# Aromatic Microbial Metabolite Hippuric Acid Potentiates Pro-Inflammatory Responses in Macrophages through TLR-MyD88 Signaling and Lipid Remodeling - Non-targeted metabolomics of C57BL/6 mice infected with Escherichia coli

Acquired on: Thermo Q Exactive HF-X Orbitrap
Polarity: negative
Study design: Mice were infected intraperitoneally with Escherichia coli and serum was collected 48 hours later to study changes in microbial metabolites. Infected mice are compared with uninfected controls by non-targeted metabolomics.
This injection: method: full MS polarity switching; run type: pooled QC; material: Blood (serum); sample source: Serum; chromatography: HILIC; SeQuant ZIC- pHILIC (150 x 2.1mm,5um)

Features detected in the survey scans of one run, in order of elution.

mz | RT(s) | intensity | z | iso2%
172.958 | 588 | 2.0e6 | - | -
89.025 | 588 | 1.1e6 | - | -
179.056 | 588 | 4.8e5 | - | -
276.932 | 588 | 2.1e5 | - | -
336.899 | 589 | 4.8e5 | 1 | 17
240.019 | 589 | 3.8e5 | - | -
233.078 | 590 | 1.3e6 | 1 | -
156.946 | 590 | 5.5e5 | - | -
374.987 | 590 | 3.4e5 | - | -
273.883 | 590 | 2.8e5 | - | -
243.028 | 590 | 2.4e5 | - | -
116.929 | 592 | 2.8e6 | - | -
138.020 | 593 | 3.3e6 | - | -
260.999 | 593 | 6.2e5 | - | -
241.013 | 593 | 4.9e5 | - | -
210.008 | 593 | 3.8e5 | - | -
269.013 | 593 | 2.1e5 | - | -
157.123 | 594 | 2.9e6 | - | -
115.076 | 594 | 2.1e6 | - | -
247.031 | 594 | 1.9e6 | - | -
87.045 | 594 | 1.5e6 | - | -
171.139 | 594 | 1.2e6 | - | -
318.980 | 594 | 4.1e5 | 1 | -
234.924 | 594 | 3.7e5 | - | -
344.976 | 594 | 2.7e5 | - | -
149.028 | 594 | 2.5e5 | - | -
250.947 | 594 | 2.2e5 | - | -
105.038 | 595 | 1.3e6 | - | -
166.996 | 595 | 4.5e5 | - | -
244.940 | 595 | 4.1e5 | - | -
396.957 | 595 | 2.1e5 | - | -
229.012 | 596 | 2.1e6 | 1 | -
145.018 | 596 | 3.4e5 | - | -
160.025 | 597 | 2.3e5 | - | -
138.020 | 598 | 3.3e6 | - | -
260.089 | 598 | 5.8e5 | 1 | -
166.015 | 598 | 5.2e5 | - | -
117.929 | 598 | 3.3e5 | - | -
154.947 | 598 | 2.9e5 | - | -
122.025 | 598 | 2.5e5 | - | -
116.929 | 599 | 3.5e6 | - | -
143.108 | 599 | 2.4e6 | - | -
172.958 | 599 | 2.2e6 | - | -
196.939 | 599 | 2.2e5 | - | -
174.957 | 601 | 2.9e6 | - | -
73.030 | 601 | 1.1e6 | - | -
195.906 | 601 | 9.5e5 | - | -
174.947 | 601 | 7.7e5 | - | -
76.970 | 601 | 7.7e5 | - | -
192.911 | 601 | 3.2e5 | - | -
350.861 | 601 | 2.4e5 | 1 | -
502.983 | 601 | 2.0e5 | - | -
140.012 | 602 | 2.2e6 | - | -
101.061 | 602 | 2.0e6 | - | -
361.008 | 602 | 6.6e5 | - | -
170.997 | 602 | 6.1e5 | - | -
80.975 | 602 | 4.6e5 | - | -
177.041 | 602 | 4.1e5 | - | -
306.989 | 602 | 3.2e5 | - | -
283.030 | 602 | 3.2e5 | - | -
421.066 | 602 | 2.8e5 | - | -
447.063 | 602 | 2.7e5 | - | -
312.109 | 602 | 2.7e5 | - | -
78.959 | 603 | 3.3e6 | - | -
252.925 | 603 | 1.7e6 | - | -
333.060 | 603 | 1.6e6 | 1 | -
234.914 | 603 | 1.3e6 | - | -
135.030 | 603 | 1.0e6 | - | -
312.891 | 603 | 7.6e5 | - | -
330.902 | 603 | 6.2e5 | - | -
424.050 | 603 | 2.8e5 | - | -
80.965 | 603 | 2.6e5 | - | -
279.072 | 603 | 2.4e5 | - | -
348.912 | 603 | 2.2e5 | - | -
174.947 | 604 | 3.8e6 | - | -
157.123 | 604 | 2.6e6 | - | -
274.873 | 604 | 1.3e6 | - | -
205.036 | 604 | 6.1e5 | - | -
277.033 | 604 | 5.5e5 | - | -
240.995 | 604 | 3.4e5 | - | -
374.847 | 604 | 3.2e5 | - | -
237.989 | 604 | 3.1e5 | - | -
484.000 | 604 | 2.6e5 | - | -
178.952 | 604 | 2.3e5 | - | -
352.850 | 604 | 2.2e5 | - | -
138.020 | 605 | 3.0e6 | - | -
236.903 | 605 | 1.4e6 | - | -
314.880 | 605 | 1.4e6 | - | -
296.870 | 605 | 3.6e5 | - | -
326.989 | 605 | 2.9e5 | - | -
484.993 | 605 | 2.7e5 | - | -
255.913 | 605 | 2.4e5 | - | -
481.001 | 606 | 3.6e6 | 1 | 43
179.056 | 606 | 3.4e6 | 1 | 1
578.978 | 606 | 1.1e6 | 1 | 51
352.890 | 606 | 3.0e5 | - | -
157.014 | 606 | 2.3e5 | - | -
467.092 | 606 | 2.1e5 | - | -
174.957 | 607 | 4.0e6 | - | -
84.009 | 607 | 2.8e6 | - | -
334.880 | 607 | 2.3e6 | - | -
239.997 | 607 | 7.0e5 | 2 | -
197.895 | 607 | 6.5e5 | 1 | -
368.060 | 607 | 5.1e5 | - | -
427.077 | 607 | 4.5e5 | 1 | -
523.058 | 607 | 4.2e5 | - | -
423.979 | 607 | 3.3e5 | - | -
158.925 | 607 | 2.7e5 | - | -
425.975 | 607 | 2.1e5 | - | -
91.022 | 609 | 3.7e6 | - | -
292.924 | 609 | 3.4e6 | - | -
89.024 | 609 | 1.7e6 | - | -
474.813 | 609 | 2.2e5 | - | -
390.901 | 610 | 4.2e5 | - | -
138.020 | 612 | 3.4e6 | - | -
143.108 | 612 | 2.6e6 | - | -
115.076 | 612 | 2.2e6 | - | -
414.846 | 612 | 1.9e6 | 1 | 5
129.092 | 612 | 1.3e6 | 1 | -
512.823 | 612 | 8.4e5 | - | -
412.883 | 612 | 6.0e5 | - | -
238.977 | 612 | 5.5e5 | - | -
165.019 | 612 | 3.0e5 | - | -
133.462 | 612 | 2.3e5 | - | -
132.569 | 612 | 2.1e5 | - | -
219.176 | 613 | 4.2e6 | - | -
84.009 | 613 | 2.9e6 | - | -
89.024 | 613 | 2.8e6 | 1 | -
275.022 | 613 | 2.0e6 | 1 | -
230.992 | 613 | 1.6e6 | - | -
87.045 | 613 | 1.4e6 | - | -
314.906 | 613 | 9.5e5 | - | -
71.014 | 613 | 5.8e5 | - | -
274.026 | 613 | 5.2e5 | - | -
436.828 | 613 | 4.1e5 | - | -
308.992 | 613 | 3.0e5 | - | -
232.940 | 613 | 2.4e5 | - | -
610.801 | 613 | 2.4e5 | - | -
72.993 | 614 | 3.1e5 | - | -
246.992 | 614 | 2.8e5 | - | -
272.948 | 614 | 2.5e5 | - | -
534.806 | 614 | 2.4e5 | - | -
254.937 | 614 | 2.4e5 | - | -
133.027 | 615 | 5.3e5 | - | -
236.988 | 615 | 2.1e5 | - | -
138.020 | 616 | 3.5e6 | - | -
328.974 | 616 | 4.4e5 | - | -
84.009 | 618 | 2.7e6 | - | -
316.954 | 618 | 2.9e5 | - | -
91.022 | 619 | 3.8e6 | - | -
157.123 | 619 | 2.7e6 | - | -
115.076 | 619 | 2.1e6 | - | -
274.141 | 619 | 6.3e5 | 1 | -
454.839 | 619 | 2.3e5 | - | -
394.856 | 619 | 2.3e5 | - | -
439.019 | 620 | 7.6e5 | 1 | -
216.929 | 621 | 1.3e6 | - | -
151.040 | 621 | 4.4e5 | - | -
357.000 | 621 | 3.7e5 | - | -
356.862 | 621 | 3.4e5 | - | -
336.888 | 621 | 2.2e5 | - | -
198.918 | 621 | 2.2e5 | - | -
219.176 | 622 | 4.1e6 | - | -
207.015 | 622 | 3.0e6 | 1 | 2
157.123 | 622 | 2.8e6 | - | -
152.986 | 622 | 6.9e5 | - | -
308.058 | 622 | 3.7e5 | - | -
346.948 | 622 | 2.3e5 | - | -
174.947 | 623 | 2.8e6 | - | -
143.108 | 623 | 2.5e6 | - | -
101.061 | 623 | 1.9e6 | - | -
259.023 | 623 | 1.6e6 | 1 | -
289.033 | 623 | 7.7e5 | 1 | -
351.057 | 623 | 4.5e5 | 1 | -
328.937 | 623 | 3.7e5 | - | -
87.045 | 624 | 1.5e6 | - | -
394.847 | 624 | 5.0e5 | 1 | 8
194.906 | 625 | 2.3e6 | - | -
115.076 | 625 | 2.2e6 | - | -
152.986 | 625 | 1.4e6 | - | -
296.870 | 625 | 3.7e5 | - | -
182.997 | 625 | 2.2e5 | - | -
93.035 | 628 | 4.0e6 | - | -
156.946 | 628 | 1.2e6 | - | -
374.847 | 628 | 4.1e5 | 1 | -
392.858 | 628 | 2.4e5 | - | -
78.959 | 629 | 4.1e6 | - | -
171.139 | 629 | 1.1e6 | - | -
176.936 | 630 | 1.8e6 | - | -
314.880 | 630 | 1.8e6 | - | -
170.997 | 630 | 5.4e5 | - | -
332.891 | 630 | 2.3e5 | - | -
73.030 | 631 | 1.0e6 | - | -
289.116 | 631 | 2.7e5 | - | -
403.147 | 631 | 2.1e5 | - | -
116.929 | 632 | 1.9e6 | - | -
175.947 | 632 | 2.1e5 | - | -
84.009 | 633 | 2.9e6 | - | -
258.992 | 633 | 9.8e5 | 1 | 4
89.024 | 633 | 9.6e5 | - | -
